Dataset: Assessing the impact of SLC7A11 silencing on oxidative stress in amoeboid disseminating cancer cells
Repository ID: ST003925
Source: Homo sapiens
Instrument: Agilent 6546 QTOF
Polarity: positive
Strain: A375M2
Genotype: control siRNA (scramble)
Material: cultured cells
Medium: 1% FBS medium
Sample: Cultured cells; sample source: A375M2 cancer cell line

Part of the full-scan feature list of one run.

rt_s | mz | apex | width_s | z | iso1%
403 | 580.013 | 1.3e4 | 4 | - | -
403 | 150.054 | 1.1e4 | 4 | - | -
403 | 127.072 | 1.1e4 | 40 | - | -
403 | 524.056 | 1.1e4 | 3 | - | -
403 | 862.058 | 8.2e3 | 4 | - | -
403 | 755.976 | 7.6e3 | 4 | - | -
403 | 225.084 | 7.3e3 | 6 | - | -
403 | 228.084 | 7.2e3 | 8 | - | -
403 | 348.069 | 6.0e3 | 7 | - | -
403 | 254.185 | 5.6e3 | 5 | - | -
404 | 129.102 | 1.4e4 | 6 | - | -
404 | 266.110 | 1.2e4 | 6 | - | -
404 | 343.960 | 1.1e4 | 7 | - | -
404 | 226.068 | 9.6e3 | 6 | - | -
404 | 119.035 | 6.9e3 | 5 | - | -
404 | 405.208 | 6.5e3 | 4 | - | -
404 | 152.031 | 6.5e3 | 5 | - | -
404 | 884.035 | 6.1e3 | 4 | - | -
404 | 167.996 | 5.7e3 | 5 | - | -
405 | 155.081 | 2.8e4 | 6 | - | -
405 | 269.110 | 1.7e4 | 8 | - | -
405 | 332.944 | 1.5e4 | 21 | - | -
405 | 143.081 | 1.5e4 | 15 | 1 | 15
405 | 237.084 | 8.9e3 | 8 | - | -
405 | 376.904 | 7.8e3 | 36 | - | -
405 | 215.102 | 7.6e3 | 9 | - | -
405 | 254.112 | 6.8e3 | 20 | - | -
405 | 101.071 | 6.0e3 | 7 | - | -
406 | 257.101 | 7.0e3 | 6 | - | -
406 | 158.154 | 6.4e3 | 6 | - | -
407 | 226.128 | 1.0e4 | 8 | 1 | 25
407 | 106.065 | 5.8e3 | 4 | - | -
407 | 157.068 | 5.7e3 | 14 | - | -
408 | 124.075 | 2.1e4 | 5 | - | -
408 | 253.079 | 1.3e4 | 9 | - | -
408 | 661.996 | 8.2e3 | 10 | - | -
408 | 186.021 | 6.5e3 | 4 | - | -
408 | 565.221 | 5.8e3 | 10 | - | -
409 | 231.097 | 1.5e4 | 7 | - | -
409 | 138.066 | 7.7e3 | 5 | - | -
